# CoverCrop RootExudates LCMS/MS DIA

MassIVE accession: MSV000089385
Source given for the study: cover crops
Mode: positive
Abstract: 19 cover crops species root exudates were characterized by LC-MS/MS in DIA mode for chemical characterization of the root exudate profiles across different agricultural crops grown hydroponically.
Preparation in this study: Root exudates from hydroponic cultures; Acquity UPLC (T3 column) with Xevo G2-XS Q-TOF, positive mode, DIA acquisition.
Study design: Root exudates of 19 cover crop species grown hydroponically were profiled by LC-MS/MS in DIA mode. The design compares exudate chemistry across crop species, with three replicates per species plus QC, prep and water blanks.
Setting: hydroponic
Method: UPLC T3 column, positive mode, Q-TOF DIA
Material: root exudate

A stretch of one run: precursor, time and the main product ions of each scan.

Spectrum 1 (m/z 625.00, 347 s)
112.1124 / 41; 123.0808 / 38; 149.0238 / 66; 181.0844 / 29; 207.0660 / 66; 229.0482 / 100; 265.1072 / 23; 315.1785 / 31; 365.1928 / 23; 435.1270 / 76

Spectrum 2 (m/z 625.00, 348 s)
112.1124 / 58; 123.0807 / 60; 149.0236 / 78; 181.0840 / 43; 207.0657 / 67; 221.1278 / 73; 229.0481 / 63; 295.1525 / 39; 303.2068 / 100; 435.1265 / 44

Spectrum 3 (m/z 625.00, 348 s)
112.1123 / 34; 123.0419 / 24; 123.0804 / 36; 149.0237 / 46; 181.0846 / 25; 207.0659 / 35; 221.1282 / 66; 295.1523 / 27; 303.2070 / 100; 604.3352 / 25

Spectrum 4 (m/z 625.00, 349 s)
112.1124 / 25; 123.0423 / 19; 123.0807 / 28; 149.0239 / 38; 207.0662 / 27; 221.1282 / 61; 295.1520 / 22; 303.2072 / 100; 304.2107 / 19; 604.3342 / 33

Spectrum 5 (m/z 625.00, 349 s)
112.1124 / 25; 123.0806 / 28; 149.0237 / 41; 207.0659 / 29; 221.1285 / 66; 295.1521 / 21; 303.2071 / 100; 513.1379 / 21; 604.3338 / 40; 604.8362 / 23

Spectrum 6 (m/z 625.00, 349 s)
112.1124 / 32; 123.0807 / 32; 149.0239 / 50; 207.0663 / 39; 221.1283 / 64; 229.0487 / 35; 303.2073 / 100; 513.1375 / 33; 604.3345 / 42; 604.8373 / 24

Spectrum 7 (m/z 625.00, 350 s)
112.1126 / 45; 123.0806 / 47; 149.0237 / 81; 207.0662 / 72; 221.1280 / 70; 229.0486 / 84; 265.1076 / 43; 303.2073 / 100; 435.1274 / 63; 513.1376 / 57

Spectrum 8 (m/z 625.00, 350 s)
112.1124 / 36; 123.0810 / 39; 149.0236 / 74; 207.0659 / 74; 229.0482 / 100; 265.1079 / 42; 303.2072 / 45; 435.1270 / 76; 479.1531 / 41; 513.1375 / 43

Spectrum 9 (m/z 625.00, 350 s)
112.1122 / 28; 123.0808 / 30; 149.0237 / 62; 207.0659 / 63; 229.0483 / 100; 246.2433 / 24; 265.1085 / 34; 435.1266 / 76; 479.1532 / 33; 513.1378 / 28

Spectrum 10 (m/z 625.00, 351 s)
112.1126 / 28; 123.0808 / 27; 149.0236 / 63; 181.0841 / 22; 207.0664 / 65; 229.0484 / 100; 246.2438 / 23; 265.1080 / 32; 435.1270 / 75; 479.1531 / 30

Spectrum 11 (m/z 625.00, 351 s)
112.1125 / 31; 123.0808 / 31; 149.0238 / 74; 181.0840 / 23; 207.0660 / 69; 229.0480 / 100; 246.2431 / 22; 265.1081 / 38; 435.1268 / 74; 479.1535 / 34

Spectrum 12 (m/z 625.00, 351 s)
112.1124 / 39; 123.0808 / 40; 149.0238 / 93; 181.0842 / 30; 207.0662 / 76; 229.0482 / 100; 265.1080 / 47; 365.1933 / 26; 435.1268 / 71; 479.1532 / 42

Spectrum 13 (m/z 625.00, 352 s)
112.1125 / 40; 123.0807 / 43; 149.0239 / 100; 181.0839 / 37; 207.0660 / 76; 229.0483 / 72; 265.1074 / 49; 363.1422 / 33; 435.1269 / 47; 479.1529 / 43

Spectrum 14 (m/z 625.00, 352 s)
112.1126 / 39; 123.0806 / 42; 149.0238 / 100; 181.0843 / 30; 207.0656 / 68; 229.0480 / 46; 265.1078 / 52; 363.1443 / 42; 365.1929 / 24; 479.1537 / 45

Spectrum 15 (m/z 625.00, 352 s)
112.1124 / 37; 123.0808 / 39; 149.0236 / 100; 181.0842 / 27; 207.0660 / 63; 229.0477 / 29; 265.1077 / 51; 363.1440 / 40; 403.1009 / 22; 479.1530 / 41

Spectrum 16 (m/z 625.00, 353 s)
112.1125 / 34; 123.0808 / 34; 149.0238 / 100; 181.0841 / 24; 207.0659 / 61; 229.0480 / 25; 265.1079 / 46; 363.1437 / 42; 403.1007 / 26; 479.1532 / 38

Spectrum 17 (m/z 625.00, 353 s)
112.1127 / 31; 123.0809 / 34; 149.0237 / 100; 207.0660 / 59; 229.0480 / 25; 265.1077 / 39; 321.1682 / 22; 363.1430 / 39; 403.1003 / 31; 479.1532 / 31

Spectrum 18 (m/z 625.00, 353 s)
112.1124 / 30; 123.0808 / 32; 149.0238 / 100; 207.0660 / 62; 229.0481 / 27; 265.1082 / 37; 321.1679 / 26; 363.1449 / 38; 403.1009 / 34; 479.1535 / 27

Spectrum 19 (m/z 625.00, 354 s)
112.1128 / 36; 123.0807 / 38; 149.0238 / 100; 181.0844 / 29; 207.0661 / 69; 229.0487 / 31; 265.1088 / 37; 321.1680 / 34; 363.1452 / 32; 403.1007 / 40

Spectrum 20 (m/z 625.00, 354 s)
112.1123 / 39; 123.0809 / 42; 149.0237 / 100; 181.0846 / 31; 207.0657 / 75; 229.0475 / 37; 265.1076 / 37; 321.1685 / 36; 403.1004 / 50; 479.1530 / 29

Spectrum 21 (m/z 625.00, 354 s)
112.1124 / 36; 123.0806 / 36; 149.0238 / 100; 181.0847 / 28; 207.0661 / 77; 229.0481 / 45; 265.1078 / 36; 321.1676 / 33; 403.1006 / 57; 479.1531 / 28

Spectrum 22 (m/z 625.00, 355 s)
112.1123 / 33; 123.0810 / 33; 149.0238 / 100; 181.0843 / 22; 207.0661 / 72; 229.0479 / 46; 265.1079 / 27; 321.1682 / 24; 403.1005 / 64; 479.1531 / 21

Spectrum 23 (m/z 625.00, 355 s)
112.1126 / 30; 121.0288 / 18; 123.0807 / 26; 149.0236 / 100; 181.0845 / 18; 207.0657 / 69; 229.0477 / 46; 265.1070 / 22; 321.1674 / 18; 403.1006 / 68

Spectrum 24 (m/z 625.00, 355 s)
112.1124 / 30; 121.0287 / 18; 123.0808 / 24; 149.0238 / 100; 181.0846 / 18; 207.0656 / 67; 229.0479 / 48; 265.1071 / 19; 321.1674 / 16; 403.1002 / 72

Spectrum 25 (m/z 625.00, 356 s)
112.1123 / 30; 121.0285 / 18; 123.0808 / 27; 149.0235 / 100; 181.0844 / 19; 207.0658 / 66; 229.0478 / 46; 265.1071 / 18; 403.1002 / 66; 557.1633 / 22

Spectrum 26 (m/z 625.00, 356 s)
112.1127 / 32; 121.0287 / 19; 123.0807 / 30; 149.0239 / 100; 181.0849 / 21; 207.0658 / 68; 229.0479 / 42; 321.1680 / 19; 403.1006 / 58; 557.1638 / 35

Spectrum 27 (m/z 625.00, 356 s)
112.1124 / 37; 123.0809 / 38; 149.0238 / 100; 181.0843 / 23; 207.0659 / 70; 229.0475 / 38; 265.1079 / 23; 321.1673 / 25; 403.1001 / 52; 557.1631 / 59

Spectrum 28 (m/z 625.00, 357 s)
112.1123 / 39; 123.0808 / 46; 149.0237 / 100; 181.0844 / 27; 207.0658 / 70; 229.0483 / 38; 265.1077 / 26; 321.1682 / 31; 403.1007 / 51; 557.1638 / 100

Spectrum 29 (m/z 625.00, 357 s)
112.1124 / 32; 123.0807 / 37; 149.0236 / 83; 181.0841 / 23; 207.0661 / 58; 229.0477 / 29; 321.1677 / 26; 403.1007 / 42; 557.1635 / 100; 558.1664 / 24

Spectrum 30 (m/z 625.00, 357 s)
112.1125 / 33; 123.0810 / 39; 149.0237 / 99; 181.0844 / 26; 207.0660 / 67; 229.0480 / 38; 321.1677 / 29; 403.1003 / 56; 425.2194 / 25; 557.1635 / 100

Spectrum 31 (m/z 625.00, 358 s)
112.1124 / 31; 123.0807 / 36; 149.0238 / 100; 181.0844 / 22; 207.0657 / 66; 229.0481 / 46; 321.1678 / 24; 403.1000 / 64; 425.2188 / 20; 557.1639 / 65

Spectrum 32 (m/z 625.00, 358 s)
112.1125 / 28; 123.0808 / 29; 149.0237 / 100; 181.0845 / 20; 207.0657 / 65; 229.0479 / 46; 321.1677 / 19; 389.2518 / 18; 403.1004 / 69; 557.1636 / 31

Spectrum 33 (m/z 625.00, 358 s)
112.1124 / 26; 121.0288 / 19; 123.0806 / 28; 149.0235 / 100; 181.0840 / 20; 207.0657 / 68; 229.0477 / 50; 321.1677 / 18; 389.2502 / 18; 403.0999 / 73

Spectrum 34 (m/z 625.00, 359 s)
112.1126 / 29; 123.0804 / 31; 149.0239 / 100; 181.0844 / 22; 207.0659 / 70; 229.0480 / 51; 321.1677 / 19; 351.1790 / 18; 389.2510 / 22; 403.1006 / 74

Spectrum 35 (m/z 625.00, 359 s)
112.1126 / 37; 123.0809 / 40; 149.0239 / 100; 181.0843 / 29; 207.0662 / 71; 229.0480 / 48; 351.1804 / 26; 365.1937 / 23; 389.2515 / 40; 403.1012 / 64

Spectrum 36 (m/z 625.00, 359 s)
112.1126 / 48; 123.0805 / 53; 149.0236 / 100; 181.0847 / 40; 207.0659 / 77; 229.0481 / 42; 351.1787 / 36; 365.1937 / 32; 389.2508 / 73; 403.1006 / 53

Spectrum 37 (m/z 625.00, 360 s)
112.1124 / 49; 123.0807 / 53; 149.0237 / 93; 181.0849 / 39; 207.0661 / 70; 265.1082 / 34; 351.1797 / 39; 365.1933 / 32; 389.2513 / 100; 441.2464 / 31

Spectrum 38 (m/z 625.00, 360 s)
112.1122 / 48; 123.0805 / 49; 149.0235 / 100; 181.0848 / 36; 207.0657 / 69; 265.1072 / 35; 351.1773 / 30; 365.1925 / 32; 389.2507 / 100; 537.1948 / 32

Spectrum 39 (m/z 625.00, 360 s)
112.1124 / 35; 123.0809 / 39; 149.0238 / 100; 181.0844 / 26; 207.0657 / 64; 229.0487 / 25; 265.1078 / 30; 365.1934 / 23; 389.2516 / 88; 537.1959 / 27

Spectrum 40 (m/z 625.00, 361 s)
112.1125 / 28; 123.0806 / 29; 149.0237 / 100; 181.0847 / 19; 207.0659 / 57; 229.0484 / 25; 265.1078 / 26; 389.2509 / 77; 395.0742 / 21; 537.1959 / 22

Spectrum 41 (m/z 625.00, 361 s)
112.1125 / 22; 121.0291 / 21; 123.0809 / 24; 149.0239 / 100; 207.0661 / 58; 229.0484 / 27; 265.1078 / 23; 389.2512 / 76; 395.0742 / 25; 537.1959 / 18

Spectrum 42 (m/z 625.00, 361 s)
112.1126 / 19; 121.0286 / 19; 123.0807 / 22; 149.0237 / 100; 207.0658 / 55; 229.0485 / 31; 265.1071 / 22; 389.2512 / 81; 395.0742 / 31; 493.1694 / 21

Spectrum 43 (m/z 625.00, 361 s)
112.1125 / 20; 121.0287 / 19; 123.0806 / 20; 149.0239 / 100; 207.0658 / 54; 229.0483 / 32; 265.1074 / 22; 389.2515 / 84; 395.0744 / 33; 493.1692 / 27

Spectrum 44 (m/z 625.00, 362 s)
112.1127 / 21; 123.0809 / 21; 149.0239 / 100; 207.0660 / 59; 229.0484 / 35; 265.1077 / 25; 389.2518 / 94; 395.0749 / 33; 493.1695 / 36; 601.1901 / 32

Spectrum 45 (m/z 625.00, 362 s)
123.0809 / 23; 149.0237 / 83; 207.0661 / 53; 229.0485 / 28; 265.1077 / 26; 389.2514 / 100; 395.0745 / 24; 493.1694 / 46; 601.1898 / 73; 602.1935 / 22

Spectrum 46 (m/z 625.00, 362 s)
112.1125 / 17; 123.0809 / 18; 149.0242 / 51; 207.0664 / 32; 229.0490 / 15; 265.1080 / 22; 389.2517 / 80; 493.1692 / 38; 601.1906 / 100; 602.1941 / 28

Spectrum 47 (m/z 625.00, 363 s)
112.1127 / 11; 123.0809 / 12; 149.0240 / 26; 207.0662 / 18; 265.1082 / 15; 389.2514 / 59; 390.2552 / 11; 493.1693 / 29; 601.1899 / 100; 602.1940 / 30

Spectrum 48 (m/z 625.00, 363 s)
112.1125 / 8; 123.0808 / 8; 149.0237 / 15; 207.0660 / 11; 265.1078 / 10; 389.2515 / 42; 390.2547 / 8; 493.1694 / 21; 601.1899 / 100; 602.1934 / 30

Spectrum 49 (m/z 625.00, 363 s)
123.0810 / 6; 149.0239 / 12; 207.0663 / 8; 265.1075 / 8; 389.2511 / 33; 390.2554 / 7; 493.1691 / 18; 601.1897 / 100; 602.1935 / 29; 603.1966 / 7

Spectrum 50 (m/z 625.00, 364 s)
112.1125 / 6; 123.0810 / 6; 149.0238 / 12; 207.0663 / 8; 265.1079 / 7; 389.2513 / 29; 493.1686 / 17; 601.1894 / 100; 602.1932 / 29; 603.1962 / 7

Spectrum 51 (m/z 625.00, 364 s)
112.1124 / 8; 123.0809 / 8; 149.0237 / 13; 207.0659 / 9; 265.1076 / 9; 389.2511 / 32; 493.1686 / 20; 601.1894 / 100; 602.1931 / 29; 603.1960 / 6

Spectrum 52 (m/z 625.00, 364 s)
112.1122 / 13; 123.0814 / 15; 149.0238 / 19; 181.0846 / 10; 207.0657 / 15; 265.1082 / 14; 389.2513 / 47; 493.1694 / 31; 601.1898 / 100; 602.1939 / 28

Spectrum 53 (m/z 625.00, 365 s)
112.1124 / 25; 123.0811 / 28; 149.0239 / 34; 207.0662 / 31; 265.1074 / 25; 379.2072 / 21; 389.2515 / 88; 493.1688 / 58; 601.1903 / 100; 602.1938 / 28

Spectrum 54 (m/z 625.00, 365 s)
112.1128 / 34; 123.0810 / 36; 149.0239 / 38; 181.0847 / 29; 207.0663 / 37; 265.1080 / 32; 379.2072 / 28; 389.2515 / 100; 493.1694 / 66; 601.1902 / 51

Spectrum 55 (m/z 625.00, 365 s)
112.1128 / 41; 123.0808 / 42; 149.0240 / 41; 181.0846 / 32; 207.0657 / 38; 265.1081 / 33; 365.1938 / 28; 379.2079 / 28; 389.2517 / 100; 493.1689 / 67

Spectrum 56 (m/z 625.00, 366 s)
112.1126 / 54; 123.0807 / 56; 149.0238 / 52; 181.0842 / 45; 207.0664 / 53; 265.1076 / 41; 365.1937 / 36; 389.2509 / 100; 469.2427 / 43; 493.1686 / 78

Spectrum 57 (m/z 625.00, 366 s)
112.1123 / 74; 123.0809 / 79; 149.0238 / 75; 181.0846 / 67; 207.0655 / 77; 265.1083 / 60; 365.1947 / 58; 389.2505 / 100; 469.2430 / 56; 493.1691 / 92

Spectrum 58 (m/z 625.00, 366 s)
112.1125 / 99; 123.0804 / 100; 149.0237 / 99; 181.0843 / 95; 207.0660 / 98; 251.1263 / 63; 265.1086 / 67; 365.1943 / 76; 389.2507 / 97; 493.1690 / 96

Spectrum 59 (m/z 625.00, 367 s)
112.1126 / 89; 123.0423 / 60; 123.0807 / 100; 149.0238 / 88; 181.0844 / 98; 207.0660 / 95; 251.1263 / 60; 365.1941 / 69; 389.2503 / 63; 493.1701 / 67

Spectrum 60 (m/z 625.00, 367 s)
112.1125 / 88; 123.0421 / 65; 123.0804 / 98; 149.0237 / 83; 181.0843 / 100; 193.0846 / 54; 207.0659 / 89; 265.1073 / 53; 353.1945 / 56; 365.1943 / 69

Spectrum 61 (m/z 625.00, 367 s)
112.1124 / 79; 123.0423 / 54; 123.0807 / 78; 149.0239 / 64; 181.0842 / 100; 207.0656 / 71; 223.0952 / 52; 353.1950 / 56; 365.1930 / 55; 607.3289 / 59

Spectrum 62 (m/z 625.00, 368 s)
112.1121 / 71; 123.0423 / 56; 123.0806 / 77; 149.0238 / 57; 181.0844 / 100; 207.0661 / 65; 223.0948 / 55; 353.1945 / 62; 365.1945 / 52; 607.3301 / 58

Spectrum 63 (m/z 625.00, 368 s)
112.1126 / 74; 123.0420 / 55; 123.0808 / 79; 181.0845 / 100; 207.0658 / 60; 301.1992 / 55; 353.1939 / 61; 365.1933 / 56; 387.2362 / 57; 607.3304 / 58

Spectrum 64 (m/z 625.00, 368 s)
112.1126 / 88; 123.0424 / 56; 123.0808 / 89; 149.0241 / 55; 181.0840 / 100; 207.0670 / 72; 304.0987 / 83; 353.1953 / 54; 365.1938 / 61; 387.2354 / 58

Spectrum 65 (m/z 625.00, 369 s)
112.1127 / 79; 123.0418 / 51; 123.0810 / 89; 149.0237 / 53; 181.0845 / 84; 207.0661 / 63; 304.0997 / 100; 365.1937 / 62; 379.2092 / 52; 387.2355 / 53

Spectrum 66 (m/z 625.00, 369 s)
112.1124 / 96; 123.0807 / 100; 149.0239 / 59; 181.0846 / 89; 207.0661 / 71; 304.0981 / 97; 335.1825 / 57; 365.1945 / 77; 379.2082 / 67; 387.2350 / 61

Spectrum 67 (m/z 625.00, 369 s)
112.1127 / 91; 123.0805 / 100; 149.0237 / 61; 181.0849 / 75; 207.0661 / 64; 304.0978 / 66; 335.1828 / 54; 365.1941 / 73; 379.2105 / 68; 387.2358 / 58

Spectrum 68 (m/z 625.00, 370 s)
112.1126 / 89; 123.0422 / 55; 123.0810 / 100; 149.0240 / 63; 181.0842 / 70; 207.0661 / 66; 365.1933 / 64; 379.2085 / 65; 387.2353 / 56; 437.2466 / 54

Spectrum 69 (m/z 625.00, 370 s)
112.1129 / 100; 123.0423 / 57; 123.0810 / 99; 149.0235 / 68; 181.0848 / 74; 207.0665 / 74; 265.1086 / 59; 301.1993 / 58; 365.1952 / 62; 379.2086 / 56

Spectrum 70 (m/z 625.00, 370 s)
112.1124 / 98; 123.0420 / 58; 123.0808 / 100; 149.0242 / 81; 181.0845 / 80; 207.0660 / 71; 265.1090 / 64; 301.2000 / 63; 365.1948 / 65; 461.1434 / 97

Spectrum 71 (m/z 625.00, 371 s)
112.1127 / 65; 123.0809 / 65; 149.0238 / 60; 181.0850 / 53; 207.0661 / 50; 265.1086 / 48; 301.1989 / 43; 365.1937 / 44; 367.1169 / 40; 461.1433 / 100

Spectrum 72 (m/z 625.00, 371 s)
112.1126 / 39; 123.0428 / 25; 123.0809 / 45; 149.0237 / 42; 181.0847 / 33; 207.0661 / 36; 265.1082 / 40; 365.1940 / 28; 423.2345 / 25; 461.1426 / 100

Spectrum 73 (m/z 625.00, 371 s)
112.1127 / 25; 123.0809 / 29; 149.0241 / 32; 181.0847 / 21; 193.0846 / 17; 207.0658 / 30; 265.1089 / 36; 365.1942 / 20; 461.1429 / 100; 462.1462 / 21

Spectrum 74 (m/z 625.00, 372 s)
112.1129 / 19; 123.0810 / 21; 149.0238 / 25; 181.0846 / 17; 207.0665 / 25; 247.0588 / 16; 265.1082 / 31; 365.1952 / 15; 461.1431 / 100; 462.1471 / 21

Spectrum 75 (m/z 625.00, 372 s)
112.1125 / 15; 123.0809 / 18; 149.0239 / 22; 181.0848 / 14; 207.0664 / 22; 215.0923 / 14; 247.0589 / 16; 265.1084 / 31; 461.1428 / 100; 462.1465 / 21

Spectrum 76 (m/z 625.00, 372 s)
112.1125 / 13; 123.0807 / 17; 149.0239 / 21; 207.0661 / 22; 215.0920 / 12; 247.0583 / 16; 265.1082 / 32; 329.1370 / 12; 461.1426 / 100; 462.1461 / 20

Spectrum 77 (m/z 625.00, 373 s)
112.1124 / 11; 123.0807 / 14; 149.0242 / 20; 207.0660 / 20; 215.0923 / 13; 247.0581 / 16; 265.1082 / 27; 329.1367 / 13; 461.1425 / 100; 462.1463 / 20

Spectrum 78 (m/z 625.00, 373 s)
123.0810 / 13; 149.0238 / 17; 207.0660 / 18; 215.0919 / 14; 247.0587 / 16; 265.1083 / 24; 329.1370 / 12; 461.1425 / 100; 462.1461 / 20; 513.2698 / 13

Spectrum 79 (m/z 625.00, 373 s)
123.0810 / 13; 149.0240 / 16; 207.0663 / 17; 215.0921 / 14; 247.0585 / 17; 265.1081 / 21; 329.1372 / 11; 461.1426 / 100; 462.1463 / 21; 513.2695 / 15

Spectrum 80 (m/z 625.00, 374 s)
112.1126 / 10; 123.0808 / 13; 149.0238 / 17; 207.0663 / 16; 215.0922 / 15; 247.0588 / 17; 265.1084 / 20; 461.1429 / 100; 462.1468 / 21; 513.2699 / 14

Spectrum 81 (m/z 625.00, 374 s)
123.0811 / 12; 149.0240 / 17; 207.0663 / 16; 215.0920 / 15; 247.0589 / 16; 265.1084 / 18; 381.1897 / 10; 461.1427 / 100; 462.1464 / 22; 513.2692 / 10

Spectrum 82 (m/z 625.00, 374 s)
112.1124 / 9; 123.0809 / 11; 149.0239 / 17; 207.0660 / 16; 215.0920 / 16; 247.0585 / 16; 265.1083 / 18; 381.1912 / 10; 461.1425 / 100; 462.1461 / 22

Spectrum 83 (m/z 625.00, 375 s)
112.1128 / 9; 123.0807 / 10; 149.0236 / 16; 207.0660 / 16; 215.0922 / 15; 247.0584 / 16; 265.1087 / 19; 381.1922 / 10; 461.1425 / 100; 462.1463 / 21

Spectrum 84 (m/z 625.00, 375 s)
112.1126 / 8; 123.0807 / 9; 149.0239 / 16; 181.0847 / 7; 207.0663 / 16; 215.0922 / 15; 247.0586 / 15; 265.1084 / 19; 461.1428 / 100; 462.1462 / 21

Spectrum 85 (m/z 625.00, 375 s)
112.1126 / 8; 123.0811 / 10; 149.0237 / 16; 181.0847 / 7; 207.0663 / 18; 215.0924 / 14; 247.0587 / 15; 265.1082 / 22; 461.1429 / 100; 462.1465 / 21

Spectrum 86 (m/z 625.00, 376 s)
112.1126 / 9; 123.0809 / 10; 149.0239 / 18; 181.0842 / 8; 207.0664 / 20; 215.0922 / 15; 247.0586 / 15; 265.1081 / 23; 461.1428 / 100; 462.1463 / 22

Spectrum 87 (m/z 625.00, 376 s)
123.0809 / 12; 149.0239 / 20; 152.1079 / 13; 181.0845 / 11; 207.0663 / 23; 215.0924 / 14; 247.0586 / 14; 265.1082 / 24; 461.1432 / 100; 462.1466 / 21

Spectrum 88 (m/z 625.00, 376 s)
123.0810 / 14; 149.0240 / 21; 152.1077 / 23; 181.0841 / 14; 207.0664 / 24; 215.0922 / 16; 247.0589 / 15; 265.1087 / 24; 461.1432 / 100; 462.1467 / 21

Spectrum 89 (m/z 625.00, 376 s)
123.0807 / 18; 149.0238 / 24; 152.1075 / 30; 181.0844 / 20; 207.0664 / 28; 215.0916 / 16; 265.1078 / 24; 461.1429 / 100; 462.1463 / 20; 485.1791 / 15

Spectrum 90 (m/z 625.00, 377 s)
123.0809 / 22; 149.0240 / 32; 152.1076 / 32; 181.0843 / 25; 207.0664 / 32; 265.1087 / 27; 353.1952 / 19; 461.1428 / 100; 462.1464 / 20; 485.1793 / 26

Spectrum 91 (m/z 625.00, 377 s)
123.0809 / 25; 149.0240 / 44; 152.1077 / 24; 181.0847 / 26; 207.0661 / 40; 223.0954 / 22; 265.1086 / 28; 453.1172 / 21; 461.1429 / 100; 485.1791 / 33

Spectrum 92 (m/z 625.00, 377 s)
123.0809 / 26; 149.0239 / 62; 181.0845 / 28; 207.0659 / 48; 247.0587 / 24; 265.1083 / 34; 305.1007 / 30; 453.1169 / 46; 461.1429 / 100; 485.1799 / 30

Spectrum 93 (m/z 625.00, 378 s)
112.1128 / 25; 123.0808 / 33; 149.0240 / 100; 181.0846 / 26; 207.0662 / 64; 247.0588 / 34; 265.1084 / 46; 305.1002 / 56; 453.1165 / 88; 461.1429 / 96

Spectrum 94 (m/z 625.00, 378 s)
112.1128 / 20; 123.0809 / 25; 149.0239 / 94; 207.0663 / 57; 247.0587 / 31; 265.1083 / 44; 305.1005 / 64; 453.1166 / 100; 454.1204 / 23; 461.1431 / 59

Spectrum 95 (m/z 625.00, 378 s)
112.1127 / 18; 123.0809 / 22; 149.0240 / 87; 207.0662 / 52; 247.0589 / 28; 265.1083 / 39; 305.1004 / 61; 453.1169 / 100; 454.1201 / 21; 461.1428 / 40

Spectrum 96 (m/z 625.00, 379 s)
112.1124 / 19; 123.0806 / 23; 149.0239 / 88; 207.0663 / 54; 247.0584 / 28; 265.1083 / 41; 305.1003 / 63; 453.1162 / 100; 454.1194 / 22; 461.1431 / 35

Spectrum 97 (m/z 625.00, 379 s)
112.1124 / 23; 123.0807 / 28; 149.0237 / 90; 207.0658 / 58; 247.0584 / 29; 265.1081 / 46; 305.1005 / 61; 453.1164 / 100; 454.1203 / 21; 461.1431 / 35

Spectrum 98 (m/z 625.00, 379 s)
112.1126 / 29; 123.0806 / 37; 149.0239 / 100; 207.0659 / 68; 247.0585 / 30; 265.1077 / 56; 305.1011 / 61; 453.1161 / 93; 461.1429 / 51; 557.2965 / 43

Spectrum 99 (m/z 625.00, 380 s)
112.1128 / 32; 123.0811 / 47; 149.0237 / 100; 207.0661 / 79; 265.1082 / 68; 305.1007 / 49; 453.1161 / 81; 461.1426 / 60; 493.1691 / 44; 557.2959 / 79

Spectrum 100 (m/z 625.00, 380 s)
112.1124 / 29; 123.0808 / 40; 149.0237 / 100; 207.0661 / 76; 265.1081 / 64; 305.1014 / 39; 453.1170 / 67; 461.1430 / 54; 493.1693 / 69; 557.2960 / 78
